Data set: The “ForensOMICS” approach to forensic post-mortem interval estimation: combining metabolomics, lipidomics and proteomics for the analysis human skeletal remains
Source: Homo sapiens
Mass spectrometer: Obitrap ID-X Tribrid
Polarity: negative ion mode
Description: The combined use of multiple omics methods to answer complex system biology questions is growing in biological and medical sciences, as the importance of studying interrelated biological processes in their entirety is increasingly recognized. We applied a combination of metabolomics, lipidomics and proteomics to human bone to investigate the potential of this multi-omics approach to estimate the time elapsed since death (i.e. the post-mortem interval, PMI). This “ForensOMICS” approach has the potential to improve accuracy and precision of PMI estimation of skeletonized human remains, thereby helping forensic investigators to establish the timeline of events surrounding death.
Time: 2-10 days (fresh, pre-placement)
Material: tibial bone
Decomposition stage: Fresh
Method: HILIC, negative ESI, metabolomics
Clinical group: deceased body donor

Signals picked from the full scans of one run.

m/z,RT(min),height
593.476,2.10,8.0e4
431.031,2.10,7.9e4
739.460,2.10,6.2e4
757.471,2.10,5.8e4
771.529,2.10,5.0e4
601.360,2.10,5.0e4
569.476,2.10,4.1e4
567.461,2.10,3.9e4
627.500,2.11,2.2e5
642.004,2.11,9.1e4
595.492,2.11,8.7e4
569.367,2.11,8.4e4
594.363,2.11,7.5e4
501.204,2.11,5.6e4
599.378,2.11,4.5e4
893.595,2.11,4.0e4
554.332,2.11,3.8e4
541.336,2.12,4.2e4
543.351,2.12,4.1e4
482.292,2.13,1.5e5
737.482,2.13,9.3e4
699.540,2.13,6.6e4
744.604,2.13,5.8e4
553.372,2.14,1.8e5
723.466,2.14,1.3e5
596.379,2.14,1.0e5
701.555,2.14,8.5e4
668.443,2.14,5.9e4
631.521,2.14,5.5e4
755.491,2.14,5.2e4
467.300,2.14,4.7e4
391.224,2.15,7.2e4
527.357,2.15,6.8e4
559.383,2.15,6.7e4
433.101,2.15,5.3e4
405.240,2.15,4.9e4
369.263,2.15,4.4e4
512.298,2.15,4.1e4
387.095,2.15,4.0e4
649.012,2.16,5.9e4
600.107,2.16,4.2e4
665.006,2.17,2.0e5
616.985,2.17,1.7e5
662.991,2.17,1.2e5
359.082,2.17,7.2e4
495.047,2.17,3.9e4
415.316,2.18,2.1e5
529.373,2.18,1.7e5
579.388,2.18,1.6e5
459.292,2.18,1.2e5
659.115,2.18,1.2e5
613.393,2.18,6.5e4
557.367,2.18,5.4e4
572.386,2.18,4.9e4
505.050,2.18,4.9e4
583.383,2.18,4.5e4
538.313,2.19,1.4e5
585.398,2.19,9.3e4
745.506,2.19,8.6e4
583.117,2.19,7.4e4
588.329,2.19,7.3e4
465.320,2.20,9.8e4
697.991,2.20,5.2e4
515.357,2.20,5.1e4
571.383,2.20,1.1e5
595.383,2.20,4.5e4
847.553,2.20,3.9e4
541.373,2.21,2.3e5
597.399,2.21,1.1e5
693.456,2.21,1.0e5
447.310,2.21,1.0e5
713.480,2.21,9.2e4
767.492,2.21,7.9e4
685.451,2.21,7.2e4
746.507,2.21,7.0e4
483.295,2.21,5.8e4
587.377,2.21,5.1e4
639.409,2.21,5.0e4
395.242,2.21,4.5e4
751.497,2.22,1.2e5
357.299,2.22,8.2e4
721.451,2.22,7.4e4
865.563,2.22,5.3e4
375.165,2.22,4.7e4
449.324,2.22,4.6e4
843.489,2.22,4.6e4
735.467,2.22,3.8e4
567.388,2.23,2.2e5
715.003,2.23,1.6e5
483.330,2.23,1.1e5
394.294,2.23,8.7e4
666.982,2.23,6.7e4
627.409,2.23,6.2e4
712.987,2.23,4.9e4
412.121,2.23,4.5e4
753.476,2.23,4.2e4
730.998,2.24,1.8e5
429.284,2.24,1.4e5
543.388,2.24,9.0e4
839.548,2.24,4.8e4
797.501,2.24,4.3e4
763.498,2.24,4.0e4
407.241,2.25,7.1e4
409.261,2.25,6.9e4
411.310,2.25,6.5e4
495.331,2.25,6.0e4
402.299,2.25,4.3e4
694.458,2.25,4.0e4
747.467,2.25,4.0e4
671.526,2.25,3.8e4
744.491,2.26,7.7e4
599.413,2.26,5.2e4
627.144,2.26,4.5e4
354.300,2.26,4.1e4
885.586,2.26,3.9e4
599.318,2.27,1.4e5
752.499,2.27,6.0e4
841.473,2.27,5.0e4
653.424,2.27,4.8e4
526.313,2.27,4.0e4
569.403,2.28,1.6e5
455.299,2.28,1.5e5
509.333,2.29,5.8e4
714.483,2.29,4.6e4
659.563,2.29,4.6e4
855.579,2.29,4.5e4
795.523,2.29,4.0e4
380.315,2.29,3.8e4
769.507,2.29,3.8e4
443.300,2.30,2.1e5
865.600,2.30,1.7e5
437.325,2.30,1.2e5
508.303,2.30,1.2e5
428.315,2.30,1.0e5
871.610,2.30,8.5e4
879.579,2.30,7.5e4
717.469,2.30,6.6e4
453.287,2.30,5.9e4
499.353,2.30,5.4e4
925.621,2.30,5.1e4
853.562,2.30,4.6e4
509.099,2.30,4.5e4
895.573,2.30,4.5e4
856.583,2.30,4.1e4
667.440,2.31,1.4e5
641.425,2.31,1.1e5
881.595,2.31,1.1e5
570.406,2.31,6.1e4
687.128,2.31,4.4e4
739.497,2.32,9.1e4
765.512,2.32,4.8e4
507.119,2.33,1.7e5
891.616,2.33,1.2e5
582.407,2.33,9.1e4
897.627,2.33,7.2e4
631.531,2.33,6.7e4
880.581,2.33,4.2e4
497.091,2.33,4.1e4
388.341,2.33,4.0e4
909.627,2.34,8.4e4
907.611,2.34,7.6e4
733.487,2.34,7.2e4
772.374,2.34,5.8e4
455.264,2.34,5.1e4
368.315,2.34,4.0e4
370.258,2.34,3.9e4
559.344,2.35,9.8e4
353.304,2.35,5.1e4
923.606,2.35,4.4e4
730.328,2.35,4.1e4
841.601,2.36,1.7e5
883.611,2.36,1.2e5
441.320,2.36,6.2e4
898.631,2.36,4.4e4
477.127,2.36,4.3e4
926.624,2.36,3.9e4
839.585,2.37,1.1e5
869.595,2.37,1.0e5
457.315,2.37,8.1e4
1049.002,2.37,6.3e4
895.611,2.37,6.2e4
899.605,2.37,5.9e4
809.538,2.37,5.4e4
780.994,2.37,4.4e4
890.603,2.37,4.3e4
517.298,2.37,3.9e4
613.429,2.37,3.8e4
467.336,2.38,1.5e5
653.403,2.38,9.8e4
509.348,2.38,8.2e4
910.630,2.38,5.3e4
691.396,2.39,9.2e4
691.438,2.39,6.9e4
480.307,2.40,1.2e5
733.134,2.40,1.1e5
812.277,2.40,9.8e4
738.273,2.40,7.5e4
394.331,2.40,6.0e4
806.260,2.40,5.1e4
718.415,2.40,4.7e4
666.274,2.40,4.6e4
750.247,2.40,3.8e4
879.616,2.41,1.7e5
655.418,2.41,1.1e5
744.290,2.42,1.8e5
657.136,2.42,9.5e4
592.291,2.42,9.2e4
421.297,2.42,8.9e4
722.489,2.42,7.7e4
897.588,2.42,6.1e4
717.455,2.42,5.8e4
598.287,2.42,5.4e4
880.264,2.42,5.4e4
450.060,2.42,3.9e4
387.095,2.43,9.8e4
631.440,2.43,8.4e4
530.300,2.43,8.4e4
1035.658,2.43,8.0e4
767.528,2.43,7.6e4
361.273,2.43,7.1e4
670.286,2.43,6.3e4
660.280,2.43,6.3e4
379.320,2.43,5.5e4
682.259,2.43,5.3e4
557.319,2.43,4.8e4
861.568,2.43,4.5e4
495.066,2.43,4.4e4
766.513,2.43,4.2e4
835.552,2.43,4.0e4
741.512,2.44,6.7e4
472.334,2.44,6.4e4
434.102,2.44,5.3e4
654.458,2.44,4.6e4
493.068,2.45,1.8e5
419.255,2.45,1.3e5
452.276,2.45,1.1e5
855.615,2.45,9.8e4
443.347,2.45,8.9e4
921.589,2.45,3.9e4
634.332,2.46,2.4e5
867.616,2.46,2.3e5
702.319,2.46,9.8e4
635.505,2.47,2.4e5
471.331,2.47,2.2e5
433.101,2.47,1.3e5
749.591,2.47,1.1e5
494.068,2.47,1.0e5
488.282,2.47,7.7e4
882.636,2.47,6.5e4
357.012,2.47,6.0e4
602.368,2.47,6.0e4
707.545,2.47,5.5e4
770.306,2.47,5.4e4
489.284,2.47,4.8e4
768.529,2.47,4.3e4
371.219,2.47,4.2e4
783.559,2.48,1.7e5
721.487,2.48,1.2e5
478.292,2.48,1.2e5
823.554,2.49,1.0e5
746.504,2.49,4.9e4
403.156,2.49,4.1e4
697.484,2.50,2.4e5
353.141,2.50,1.7e5
755.528,2.50,1.3e5
881.632,2.50,9.1e4
625.429,2.50,8.1e4
753.512,2.50,7.6e4
652.449,2.50,7.4e4
637.430,2.50,6.1e4
797.538,2.50,6.0e4
557.403,2.50,4.2e4
842.566,2.50,4.2e4
895.571,2.50,3.8e4
781.544,2.51,1.7e5
723.502,2.51,1.5e5
668.473,2.51,1.4e5
422.326,2.51,6.2e4
439.305,2.51,5.4e4
799.553,2.51,5.3e4
777.513,2.51,5.1e4
877.561,2.51,4.6e4
750.517,2.51,4.1e4
859.590,2.51,3.9e4
893.632,2.52,1.7e5
824.557,2.52,6.7e4
553.034,2.52,5.8e4
592.360,2.52,4.1e4
405.266,2.53,2.0e5
651.445,2.53,1.6e5
413.325,2.53,1.5e5
537.378,2.53,9.2e4
756.532,2.53,7.5e4
653.425,2.53,6.7e4
369.084,2.53,5.9e4
701.162,2.53,5.3e4
407.315,2.53,4.2e4
694.488,2.54,9.5e4
735.502,2.54,9.1e4
782.548,2.54,7.8e4
597.399,2.54,7.3e4
754.515,2.54,4.8e4
387.285,2.55,9.9e4
433.330,2.56,8.4e4
613.429,2.56,8.2e4
547.339,2.56,4.5e4
574.358,2.56,4.0e4
579.349,2.56,4.0e4
530.370,2.57,8.7e4
623.414,2.57,7.9e4
406.344,2.57,6.6e4
557.367,2.57,4.9e4
685.417,2.57,4.3e4
650.607,2.58,4.8e4
1115.035,2.58,4.3e4
785.538,2.58,4.3e4
770.547,2.58,4.0e4
562.357,2.59,7.7e4
715.454,2.59,7.2e4
550.349,2.59,6.5e4
535.339,2.59,5.9e4
381.336,2.59,5.2e4
684.419,2.59,5.0e4
625.394,2.59,4.4e4
379.156,2.60,1.5e5
611.505,2.60,1.2e5
551.393,2.60,1.0e5
368.279,2.60,6.7e4
559.471,2.60,6.7e4
736.505,2.60,6.5e4
725.592,2.60,5.7e4
464.282,2.60,4.4e4
780.530,2.60,4.1e4
643.441,2.60,3.8e4
578.380,2.61,8.8e4
981.684,2.61,5.6e4
857.651,2.61,4.9e4
552.462,2.61,4.7e4
389.264,2.61,4.5e4
355.284,2.61,4.4e4
831.636,2.61,3.9e4
372.274,2.62,2.1e5
593.365,2.62,2.0e5
627.445,2.62,1.9e5
726.482,2.62,1.9e5
661.352,2.62,8.9e4
561.354,2.62,8.5e4
588.373,2.62,7.7e4
353.182,2.62,7.3e4
362.245,2.62,6.6e4
611.414,2.62,6.5e4
419.351,2.62,6.0e4
710.428,2.62,5.9e4
711.430,2.62,5.6e4
761.519,2.62,5.3e4
395.315,2.62,4.3e4
594.337,2.63,7.7e4
416.300,2.63,5.1e4
823.464,2.63,4.7e4
571.109,2.63,4.4e4
771.559,2.63,4.1e4
471.331,2.64,1.6e5
620.352,2.64,8.1e4
462.297,2.64,7.3e4
811.553,2.64,5.4e4
688.340,2.64,3.9e4
386.289,2.66,9.7e4
581.366,2.66,3.9e4
658.459,2.68,7.4e4
832.562,2.68,4.9e4
730.328,2.68,4.3e4
625.430,2.69,1.3e5
783.560,2.69,1.3e5
731.155,2.70,8.1e4
1067.013,2.70,4.6e4
539.393,2.71,1.0e5
445.258,2.71,8.9e4
807.152,2.71,8.7e4
571.345,2.71,6.1e4
983.700,2.71,4.4e4
813.570,2.72,7.9e4
412.121,2.72,4.1e4
567.086,2.73,7.7e4
582.879,2.74,4.5e4
403.322,2.77,6.9e4
799.465,2.77,4.3e4
531.371,2.77,4.0e4
521.081,2.78,1.1e5
561.375,2.78,8.4e4
988.986,2.78,4.0e4
1113.019,2.78,3.9e4
544.311,2.79,2.3e5
371.064,2.79,2.0e5
587.505,2.79,1.9e5
475.341,2.79,1.6e5
822.578,2.79,1.5e5
848.593,2.79,1.1e5
724.463,2.79,9.3e4
701.592,2.79,8.6e4
755.529,2.79,8.5e4
